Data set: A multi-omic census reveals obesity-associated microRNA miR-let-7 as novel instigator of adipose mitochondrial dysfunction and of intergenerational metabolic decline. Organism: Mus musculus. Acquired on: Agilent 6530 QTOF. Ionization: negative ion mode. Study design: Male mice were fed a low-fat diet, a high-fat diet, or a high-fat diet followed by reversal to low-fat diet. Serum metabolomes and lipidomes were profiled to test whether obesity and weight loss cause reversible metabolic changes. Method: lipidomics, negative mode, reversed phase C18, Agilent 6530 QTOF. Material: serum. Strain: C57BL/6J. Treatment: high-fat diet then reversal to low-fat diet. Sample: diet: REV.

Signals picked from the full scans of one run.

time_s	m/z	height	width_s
520	750.694	1.3e3	7
521	100.999	2.1e3	10
521	1040.806	1.7e3	7
521	269.243	1.2e3	10
521	430.157	1.1e3	21
521	277.182	2.0e3	78
521	511.348	1.4e3	76
521	401.138	1.1e3	6
521	375.176	1.1e3	16
522	340.124	1.4e3	48
522	397.224	1.4e3	14
522	98.942	1.2e3	5
522	160.058	1.1e3	19
522	305.214	2.7e3	52
522	421.156	2.1e3	35
522	240.979	1.4e3	3
522	764.637	1.3e3	11
522	364.975	1.2e3	25
522	602.974	1.2e3	38
522	383.171	1.2e3	17
523	155.004	2.4e3	6
523	240.096	1.4e3	8
523	712.650	1.3e3	7
523	499.035	1.1e3	12
523	808.665	1.7e3	10
523	181.069	1.3e3	37
523	605.000	1.1e3	31
524	698.621	1.7e3	10
524	1016.805	1.4e3	15
524	301.007	1.2e3	19
524	154.999	2.4e3	2
524	320.999	2.2e3	16
524	100.998	1.9e3	9
524	365.029	1.8e3	23
524	730.645	1.6e3	10
524	710.026	1.3e3	8
524	1042.821	1.2e3	11
524	423.139	1.1e3	4
525	694.665	2.6e3	10
525	692.654	1.8e3	13
525	240.976	1.3e3	5
525	485.006	1.6e3	59
525	253.033	1.6e3	2
525	101.018	1.4e3	9
525	520.906	1.2e3	26
525	455.101	1.1e3	7
526	375.172	1.2e3	5
526	781.710	1.1e3	6
526	723.668	2.3e3	12
526	340.127	1.3e3	3
526	608.991	1.2e3	17
527	288.010	1.6e3	16
527	454.117	1.4e3	37
527	297.084	1.2e3	5
527	226.976	1.2e3	5
527	358.996	2.2e3	29
527	415.305	1.3e3	28
527	757.666	1.2e3	10
528	780.705	2.0e3	10
528	307.023	1.5e3	8
528	403.118	1.2e3	12
528	159.113	1.1e3	4
528	192.959	1.2e3	64
528	478.987	1.1e3	10
529	449.000	2.2e3	81
529	366.993	1.4e3	6
529	219.005	1.7e3	38
529	284.989	1.2e3	9
529	269.246	1.1e3	5
530	113.070	2.9e3	52
530	138.019	1.3e3	19
530	174.001	1.8e3	21
531	223.139	2.5e3	5
531	634.037	1.5e3	41
531	220.997	1.9e3	23
531	958.972	1.1e3	21
532	154.999	2.1e3	4
532	440.996	1.5e3	12
532	239.001	1.2e3	6
532	241.214	1.1e3	13
532	335.033	2.0e3	117
533	217.121	2.6e3	4
533	146.968	1.4e3	25
533	283.034	2.5e3	4
533	269.088	1.9e3	41
533	482.151	1.6e3	25
533	121.031	1.5e3	3
533	383.171	1.2e3	10
534	376.099	2.1e3	27
534	499.035	1.1e3	11
535	233.028	1.4e3	41
535	397.224	1.2e3	11
535	520.968	1.2e3	4
535	159.110	1.2e3	4
535	307.020	1.1e3	3
536	389.026	1.3e3	10
536	520.907	1.2e3	4
536	159.076	1.9e3	27
537	253.032	1.5e3	9
537	253.030	1.9e3	13
537	238.997	1.1e3	3
538	447.036	1.5e3	4
538	403.118	1.2e3	9
538	381.228	1.1e3	16
538	226.978	1.3e3	10
538	852.691	1.2e3	10
538	240.092	1.2e3	6
539	365.027	1.8e3	6
539	774.672	1.2e3	9
539	706.668	1.2e3	8
540	269.085	1.9e3	5
540	352.211	1.2e3	44
540	202.030	1.2e3	3
540	195.081	1.1e3	5
541	197.962	1.7e3	185
541	227.199	1.2e3	53
541	288.016	1.6e3	5
541	307.025	1.3e3	5
541	225.017	1.8e3	19
541	447.029	1.8e3	50
541	546.017	1.7e3	52
541	708.675	1.7e3	11
541	181.070	1.5e3	21
541	768.706	1.5e3	11
541	499.036	1.3e3	4
541	356.964	1.2e3	25
541	171.097	1.1e3	3
542	656.883	1.1e3	9
542	223.140	2.7e3	5
542	299.143	1.4e3	10
542	234.975	1.3e3	15
543	155.000	2.5e3	13
543	321.002	2.1e3	9
544	179.055	1.5e3	14
544	423.132	1.4e3	31
544	138.022	1.3e3	11
544	505.497	1.2e3	8
544	430.155	1.2e3	18
545	284.987	1.1e3	9
545	376.100	2.1e3	30
545	499.028	1.2e3	3
546	288.010	1.6e3	8
546	520.960	1.2e3	4
547	276.991	2.9e3	227
547	736.679	1.4e3	13
547	202.029	1.4e3	7
547	195.084	1.3e3	8
547	397.225	1.2e3	11
547	269.244	1.1e3	5
547	302.997	1.2e3	4
547	675.019	1.1e3	22
548	320.998	2.3e3	3
548	454.117	1.6e3	23
548	253.029	2.0e3	24
548	282.251	1.6e3	106
549	335.033	1.9e3	7
549	365.028	1.7e3	21
549	605.005	1.5e3	12
549	337.228	1.5e3	8
549	353.208	1.4e3	4
550	240.978	1.6e3	23
550	1036.991	1.1e3	5
550	487.302	1.1e3	135
551	364.976	1.2e3	13
552	269.087	1.9e3	22
552	499.033	1.2e3	9
552	182.993	1.1e3	2
553	223.139	2.8e3	5
553	150.998	1.5e3	31
553	421.160	1.4e3	4
553	489.282	1.3e3	17
553	209.003	2.8e3	202
553	381.232	1.2e3	6
554	353.202	1.7e3	62
554	401.135	1.3e3	46
555	752.710	2.7e3	7
555	499.169	1.4e3	46
555	383.173	1.2e3	26
556	720.687	1.5e3	8
556	240.094	1.4e3	14
556	367.005	1.3e3	7
556	723.703	1.3e3	10
556	383.169	1.1e3	9
556	358.997	2.1e3	6
556	307.024	1.4e3	9
556	269.242	1.1e3	2
557	836.699	1.5e3	9
557	785.696	1.3e3	9
557	217.121	2.7e3	5
557	234.976	1.3e3	11
557	225.994	1.3e3	10
558	782.721	2.8e3	10
558	722.699	1.9e3	10
558	808.736	1.7e3	8
558	240.976	1.2e3	8
558	422.995	1.1e3	42
558	409.310	1.5e3	38
558	758.674	1.2e3	9
558	397.227	1.1e3	6
559	983.006	2.6e3	50
